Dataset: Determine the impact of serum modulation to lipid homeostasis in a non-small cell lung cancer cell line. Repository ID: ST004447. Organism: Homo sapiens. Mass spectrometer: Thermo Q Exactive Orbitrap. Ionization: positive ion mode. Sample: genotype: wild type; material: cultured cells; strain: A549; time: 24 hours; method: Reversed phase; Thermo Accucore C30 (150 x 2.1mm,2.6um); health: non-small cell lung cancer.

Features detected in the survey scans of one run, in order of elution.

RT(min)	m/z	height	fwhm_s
17.40	730.571	1.5e5	7
17.40	752.519	1.4e5	10
17.40	769.596	1.4e5	15
17.40	269.189	7.4e4	169
17.40	241.101	7.2e4	59
17.40	908.235	6.0e4	25
17.41	773.578	2.8e5	20
17.41	774.251	2.2e5	8
17.41	775.251	1.9e5	7
17.41	829.553	1.8e5	6
17.41	556.441	1.0e5	175
17.41	741.608	9.2e4	6
17.41	778.534	8.8e4	12
17.41	776.577	8.5e4	8
17.41	235.118	7.0e4	95
17.41	227.022	6.8e4	74
17.41	743.614	6.7e4	4
17.42	783.513	2.9e5	9
17.42	737.595	2.8e5	7
17.42	727.652	2.1e5	7
17.42	810.533	1.5e5	8
17.42	765.583	1.1e5	12
17.42	726.056	1.1e5	5
17.42	764.579	1.1e5	11
17.42	841.593	9.9e4	6
17.42	729.659	9.2e4	6
17.42	398.150	7.4e4	140
17.43	729.569	2.8e5	9
17.43	741.529	2.7e5	6
17.43	825.631	1.0e5	8
17.43	847.633	9.7e4	7
17.43	839.586	8.7e4	7
17.43	429.371	6.8e4	4
17.43	240.232	6.6e4	39
17.44	831.560	1.8e5	10
17.44	327.141	7.5e4	269
17.45	741.563	2.8e5	6
17.45	857.575	1.7e5	11
17.45	749.589	1.5e5	7
17.45	845.627	1.0e5	9
17.45	848.514	6.6e4	20
17.45	301.179	6.2e4	124
17.46	740.558	2.7e5	7
17.46	545.459	8.6e4	13
17.46	844.224	7.4e4	3
17.46	343.105	6.7e4	46
17.47	738.552	2.5e5	6
17.47	736.545	2.2e5	5
17.47	854.565	1.9e5	11
17.47	745.575	1.8e5	5
17.47	735.542	1.4e5	3
17.47	734.538	1.4e5	6
17.47	839.606	8.9e4	10
17.47	859.603	8.4e4	10
17.47	477.477	8.3e4	29
17.47	743.532	7.0e4	6
17.48	596.167	1.7e5	15
17.48	568.533	1.3e5	6
17.48	753.602	1.3e5	6
17.48	751.595	1.2e5	7
17.48	861.609	9.9e4	20
17.48	843.620	8.2e4	10
17.49	757.573	2.2e5	5
17.49	863.615	7.5e4	3
17.49	556.297	7.0e4	62
17.49	285.100	6.8e4	41
17.49	762.528	6.3e4	4
17.50	544.456	2.8e5	14
17.50	572.487	8.2e4	15
17.50	591.224	7.6e4	3
17.50	750.592	6.4e4	4
17.52	858.599	1.5e5	16
17.52	630.330	9.4e4	9
17.53	549.413	1.3e5	27
17.53	588.604	1.1e5	5
17.53	271.311	9.1e4	4
17.53	581.503	8.9e4	5
17.53	324.237	8.5e4	35
17.53	746.519	6.9e4	21
17.54	542.540	1.3e5	6
17.54	524.529	7.8e4	5
17.54	341.156	6.6e4	5
17.55	564.523	8.3e4	4
17.55	788.570	8.0e4	13
17.55	906.670	7.0e4	36
17.56	790.571	2.0e5	7
17.56	815.502	1.2e5	9
17.56	269.153	9.1e4	19
17.56	287.200	6.3e4	220
17.57	773.550	1.1e5	4
17.57	811.287	9.5e4	8
17.57	588.352	8.6e4	58
17.57	813.496	7.7e4	8
17.57	824.529	7.1e4	5
17.57	775.556	1.9e5	6
17.57	825.532	1.2e5	14
17.57	760.626	1.1e5	5
17.57	557.408	8.8e4	35
17.57	760.461	7.8e4	13
17.58	822.521	1.5e5	18
17.58	779.571	1.4e5	6
17.58	763.655	1.2e5	12
17.58	774.553	1.2e5	5
17.58	516.291	7.8e4	9
17.58	694.327	7.4e4	50
17.58	909.237	6.9e4	5
17.58	538.285	6.9e4	14
17.59	764.520	2.4e5	7
17.59	771.591	2.1e5	16
17.59	494.475	1.4e5	33
17.59	427.377	1.0e5	6
17.59	528.373	8.1e4	50
17.59	380.241	6.8e4	185
17.59	420.258	6.2e4	4
17.60	484.347	1.1e5	76
17.60	269.189	1.1e5	51
17.60	299.200	8.9e4	71
17.60	449.359	8.3e4	12
17.60	816.506	7.6e4	6
17.61	768.580	2.9e5	17
17.61	848.628	1.5e5	40
17.61	779.538	8.5e4	14
17.61	329.210	8.5e4	8
17.61	360.362	7.3e4	67
17.61	602.446	7.0e4	11
17.62	1100.336	1.4e5	7
17.62	600.467	1.0e5	76
17.62	512.378	9.1e4	36
17.62	465.215	8.0e4	36
17.62	578.435	7.0e4	5
17.63	812.492	1.4e5	16
17.63	670.149	1.2e5	7
17.63	496.274	1.0e5	96
17.63	804.487	9.7e4	13
17.63	542.389	8.5e4	44
17.63	477.477	7.7e4	12
17.63	384.192	7.1e4	5
17.64	839.511	1.2e5	17
17.64	820.522	1.0e5	9
17.64	310.143	6.8e4	3
17.65	698.358	1.1e5	71
17.65	892.539	9.4e4	11
17.65	823.528	9.3e4	17
17.65	497.258	7.4e4	34
17.66	819.336	2.6e5	5
17.66	813.579	1.8e5	5
17.66	783.650	1.5e5	17
17.66	604.347	1.0e5	37
17.66	491.373	9.0e4	3
17.66	450.232	8.8e4	46
17.66	332.330	7.9e4	16
17.66	250.037	7.3e4	7
17.67	817.592	2.3e5	9
17.67	781.644	1.8e5	15
17.67	766.474	1.2e5	6
17.67	841.518	1.1e5	17
17.67	678.542	1.1e5	9
17.67	820.582	9.8e4	9
17.67	223.096	9.2e4	25
17.67	823.593	8.8e4	20
17.67	615.449	8.6e4	43
17.67	321.314	8.3e4	7
17.68	888.442	1.1e5	61
17.68	481.156	9.4e4	15
17.68	763.413	8.4e4	20
17.68	581.491	7.8e4	4
17.68	848.538	7.2e4	6
17.69	770.587	2.8e5	14
17.69	747.503	1.5e5	6
17.69	827.646	1.2e5	7
17.69	729.535	1.2e5	6
17.69	336.201	9.9e4	5
17.69	241.101	9.8e4	15
17.70	773.518	1.9e5	15
17.70	846.538	8.3e4	7
17.71	851.548	1.1e5	13
17.71	796.582	8.7e4	7
17.71	322.174	8.4e4	7
17.71	408.222	7.4e4	3
17.71	350.216	7.0e4	3
17.72	731.543	2.0e5	7
17.72	777.610	1.6e5	13
17.72	779.617	1.5e5	9
17.72	556.296	9.9e4	16
17.73	826.643	1.4e5	8
17.73	425.310	8.4e4	13
17.73	699.536	7.8e4	4
17.74	770.507	2.6e5	14
17.74	701.542	1.1e5	6
17.74	556.440	9.5e4	3
17.74	452.248	7.9e4	4
17.74	588.316	7.8e4	40
17.74	403.231	6.0e4	3
17.75	702.542	1.2e5	13
17.75	842.521	9.9e4	15
17.75	760.462	8.8e4	7
17.75	497.258	8.2e4	5
17.75	778.613	7.3e4	5
17.75	838.509	6.8e4	2
17.76	775.604	1.4e5	15
17.76	541.290	1.2e5	24
17.76	834.238	9.3e4	7
17.77	420.222	1.8e5	335
17.77	799.533	1.7e5	14
17.77	675.506	1.6e5	57
17.77	575.501	1.0e5	6
17.77	443.340	8.9e4	169
17.77	725.570	7.9e4	4
17.77	298.081	6.7e4	3
17.78	796.523	1.6e5	9
17.78	489.054	1.4e5	11
17.78	856.581	1.4e5	9
17.78	848.538	1.1e5	2
17.78	268.977	9.9e4	19
17.79	356.068	1.8e5	16
17.79	415.036	1.7e5	15
17.79	784.485	1.0e5	4
17.79	491.373	8.9e4	13
17.80	762.504	2.7e5	6
17.80	755.571	2.5e5	6
17.80	727.664	1.6e5	6
17.81	747.546	2.1e5	5
17.81	718.633	1.9e5	9
17.81	599.504	1.2e5	6
17.81	738.502	1.2e5	14
17.81	300.060	7.9e4	21
17.82	593.158	1.1e5	12
17.82	556.440	1.0e5	17
17.82	909.545	9.9e4	3
17.82	235.118	8.8e4	51
17.83	723.650	2.4e5	8
17.83	322.077	1.9e5	41
17.83	579.122	1.7e5	13
17.83	628.527	1.3e5	6
17.83	627.533	1.3e5	6
17.83	782.610	1.3e5	7
17.83	630.330	1.1e5	53
17.83	598.628	1.1e5	6
17.83	637.183	1.0e5	7
17.83	651.566	8.6e4	6
17.83	773.560	8.5e4	5
17.84	625.517	2.5e5	6
17.84	357.066	1.6e5	6
17.84	777.573	1.3e5	7
17.84	704.558	1.1e5	22
17.84	285.009	1.1e5	14
17.84	209.080	1.0e5	51
17.84	714.542	9.3e4	7
17.84	972.247	7.9e4	5
17.85	772.578	2.2e5	5
17.85	776.571	1.3e5	5
17.85	580.528	1.2e5	7
17.85	804.489	8.1e4	15
17.85	394.196	7.8e4	10
17.85	369.427	6.9e4	10
17.86	807.570	2.5e5	9
17.86	779.580	1.9e5	5
17.86	722.647	1.1e5	6
17.86	343.105	6.8e4	8
17.87	810.500	2.0e5	7
17.87	778.575	1.3e5	9
17.87	813.511	1.2e5	5
17.87	775.567	9.7e4	5
17.87	774.583	7.3e4	9
17.87	301.179	7.0e4	7
17.87	283.120	7.0e4	9
17.88	638.606	2.3e5	9
17.88	509.503	2.0e5	14
17.88	342.107	1.2e5	59
17.88	424.362	8.5e4	32
17.89	219.195	1.0e5	265
17.89	620.564	9.9e4	5
17.89	240.231	9.0e4	7
17.89	528.373	7.0e4	8
17.89	376.232	6.8e4	9
17.89	446.119	6.7e4	4
17.89	481.156	6.4e4	8
17.91	550.217	1.5e5	14
17.91	809.606	9.7e4	3
17.91	465.215	6.6e4	6
17.92	294.190	6.2e4	5
17.94	859.590	8.3e4	6
17.96	820.585	1.2e5	9
17.96	797.588	1.0e5	10
17.97	712.288	7.7e4	6
17.98	764.518	8.5e4	6
17.98	510.507	6.8e4	6
17.99	737.610	1.9e5	16
17.99	322.174	8.4e4	7
18.00	812.542	2.7e5	6
18.00	846.639	2.2e5	12
18.00	329.156	1.5e5	327
18.00	815.551	1.3e5	5
18.00	736.528	1.2e5	13
18.00	399.250	1.2e5	227
18.00	1341.590	1.1e5	3
18.00	413.120	8.9e4	45
18.00	350.217	8.7e4	12
18.00	542.390	7.8e4	12
18.00	336.325	7.1e4	6
18.00	549.534	6.0e4	5
18.01	843.629	2.3e5	13
18.01	851.656	2.0e5	12
18.01	850.653	1.5e5	11
18.01	658.525	1.4e5	7
18.01	271.114	1.1e5	22
18.01	505.508	7.4e4	11
18.01	591.225	6.5e4	6
18.02	705.365	2.8e5	5
18.02	762.527	1.7e5	9
18.02	1336.633	1.7e5	4
18.02	315.195	1.1e5	60
18.02	463.375	1.1e5	8
18.02	362.216	9.7e4	19
18.02	738.613	7.1e4	4
18.02	572.306	6.8e4	4
18.03	861.619	2.4e5	10
18.03	848.270	2.3e5	7
18.03	820.625	2.1e5	8
18.03	682.290	2.1e5	5
18.03	692.547	1.5e5	8
18.03	365.105	1.2e5	22
18.03	355.367	1.2e5	36
18.03	381.297	1.2e5	8
18.03	582.206	1.2e5	10
18.03	334.185	1.0e5	40
18.03	1194.816	1.0e5	3
18.03	702.583	9.6e4	6
18.03	292.132	8.9e4	4
18.03	262.164	8.9e4	13
18.03	509.475	8.7e4	12
18.03	739.615	8.7e4	6
18.03	227.022	8.6e4	13
18.03	532.438	8.5e4	8
18.03	352.232	8.5e4	14
18.03	306.190	8.0e4	12
18.03	321.314	8.0e4	6
18.03	241.101	7.7e4	28
18.03	420.258	7.5e4	3
18.03	340.357	7.5e4	14
18.04	844.632	2.1e5	11
18.04	790.742	1.5e5	7
18.04	380.240	1.3e5	42
18.04	802.644	1.1e5	9
18.04	301.179	1.0e5	3
18.04	531.408	1.0e5	10
18.04	519.137	8.1e4	13
18.04	636.496	7.8e4	5
18.04	862.622	2.2e5	9
18.04	696.562	2.1e5	8
18.04	700.575	2.1e5	9
18.04	368.388	2.0e5	12
18.04	694.555	1.8e5	6
18.04	822.632	1.7e5	8
18.04	607.507	1.4e5	5
18.04	269.153	9.3e4	22
18.04	844.223	8.6e4	3
18.04	380.227	7.6e4	12
18.04	408.222	7.4e4	17
18.04	694.328	7.3e4	11
18.04	346.222	7.0e4	10
18.05	773.518	2.7e5	6
18.05	823.634	2.6e5	9
18.05	404.388	1.2e5	6
18.05	699.573	1.1e5	6
18.05	779.539	1.1e5	3
18.05	378.211	9.3e4	27
18.05	1195.820	7.9e4	5
18.05	538.286	7.4e4	9
18.06	792.490	2.0e5	6
18.06	817.616	1.9e5	10
18.06	594.160	1.4e5	63
18.06	765.631	1.3e5	11
18.06	803.647	1.1e5	11
18.06	512.378	1.0e5	10
18.06	287.200	9.4e4	9
18.06	336.201	8.9e4	18
18.06	780.211	8.4e4	6
18.06	329.210	8.0e4	19
18.07	299.200	1.4e5	36
18.07	788.542	1.1e5	8
18.07	310.143	9.6e4	14
18.07	807.638	8.9e4	7
18.07	604.348	8.0e4	11
18.08	698.511	1.5e5	9
18.08	373.097	1.4e5	399
18.08	1175.355	1.4e5	6
18.08	805.633	1.1e5	9
18.09	819.606	2.0e5	15
18.09	796.524	1.5e5	7
18.09	781.591	1.1e5	14
18.09	349.204	1.1e5	223
18.09	1174.356	1.1e5	5
18.09	411.382	1.0e5	24
18.09	549.415	9.2e4	5
18.09	285.100	9.0e4	31
18.10	792.554	1.9e5	12
18.10	718.563	1.8e5	7
18.10	832.582	1.5e5	23
18.10	787.631	1.4e5	7
